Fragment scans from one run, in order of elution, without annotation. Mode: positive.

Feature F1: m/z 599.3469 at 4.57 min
120.0804(246)|132.1012(181)|197.1265(163)|217.1340(166)|229.1558(168)|230.1124(139)|280.1724(149)|360.1879(144)|377.2195(216)|384.1895(149)|
397.2397(197)|473.2762(1000)|474.2786(304)|475.2964(174)

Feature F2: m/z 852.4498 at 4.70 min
173.1290(148)|201.1257(152)|229.1523(163)|245.1131(1000)|332.1764(161)|340.1634(181)|424.7276(161)|523.2493(195)|622.3323(224)|653.3685(342)|
654.3589(174)|756.4103(150)|784.0989(166)|784.3838(192)

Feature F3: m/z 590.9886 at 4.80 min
86.0945(224)|140.0682(133)|155.1168(190)|167.1229(130)|183.1066(238)|200.1393(1000)|201.1425(226)|211.1544(137)|228.1338(379)|291.1006(133)|
473.2755(126)|499.7634(128)|514.9488(135)|515.2760(157)

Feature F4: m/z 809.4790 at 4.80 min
116.0725(95)|178.1942(98)|325.1879(118)|360.2030(116)|417.1085(106)|473.2744(1000)|474.2813(265)|475.2783(190)|498.2758(104)|508.3414(108)|
572.3384(379)|573.3706(116)|573.8384(96)|768.0776(95)

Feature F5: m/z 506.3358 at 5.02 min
84.1042(376)|116.0725(323)|141.0605(323)|182.2158(347)|226.0809(387)|256.9209(352)|316.0968(358)|348.0531(335)|353.1451(387)|369.1888(341)|
379.1557(381)|390.8218(323)|415.2877(341)|506.3347(1000)

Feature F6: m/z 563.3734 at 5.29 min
131.0000(112)|151.0829(161)|162.0988(124)|272.1844(128)|290.9316(130)|292.9798(163)|311.1826(140)|337.4180(142)|339.9570(124)|438.9255(124)|
449.5089(161)|503.2769(121)|516.2795(114)|563.3803(1000)

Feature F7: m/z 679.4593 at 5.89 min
98.9750(144)|144.0776(154)|242.8167(166)|259.1470(137)|291.9599(139)|346.9123(137)|352.9551(149)|361.1400(151)|400.0528(139)|425.2606(139)|
474.9404(147)|476.8485(137)|652.7361(161)|679.4581(1000)

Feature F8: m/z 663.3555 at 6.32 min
123.1289(178)|131.0015(120)|222.1530(130)|258.9903(107)|354.3646(129)|370.1412(186)|376.8336(116)|406.1394(121)|445.8160(121)|451.1584(107)|
498.8494(114)|501.3256(180)|525.7084(140)|663.3523(1000)

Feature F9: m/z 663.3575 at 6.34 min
129.0979(131)|176.0304(121)|187.1408(127)|216.0211(112)|266.1508(116)|378.8931(99)|416.8657(108)|417.2717(119)|419.9642(104)|447.1768(116)|
463.8716(110)|486.4772(108)|502.0690(119)|663.3540(1000)

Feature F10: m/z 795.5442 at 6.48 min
176.1462(115)|267.1176(100)|288.9280(109)|290.9445(100)|329.1538(133)|331.1477(107)|398.9553(109)|493.2563(142)|501.9388(124)|535.0694(102)|
564.4926(126)|568.6945(105)|622.8603(113)|795.5492(1000)

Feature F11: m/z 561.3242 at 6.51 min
138.1247(117)|139.0725(119)|151.0123(113)|164.9278(115)|175.0346(129)|195.0073(127)|202.1052(199)|399.1779(113)|399.2394(105)|429.2415(107)|
471.2514(111)|478.1683(109)|515.3200(189)|561.3216(1000)

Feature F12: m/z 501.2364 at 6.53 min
149.0177(124)|305.0305(132)|313.0400(132)|317.1402(455)|318.1488(197)|333.1187(126)|335.0918(130)|335.1518(827)|336.1511(346)|337.1510(175)|
353.1633(1000)|354.1659(201)|409.1875(886)|410.1862(201)

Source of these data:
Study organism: Homo sapiens
Mass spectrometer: maXis
Preparation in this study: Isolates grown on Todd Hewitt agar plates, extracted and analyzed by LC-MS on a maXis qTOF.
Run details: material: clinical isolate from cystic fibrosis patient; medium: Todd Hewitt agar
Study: CF Strains Todd Hewitt Agar
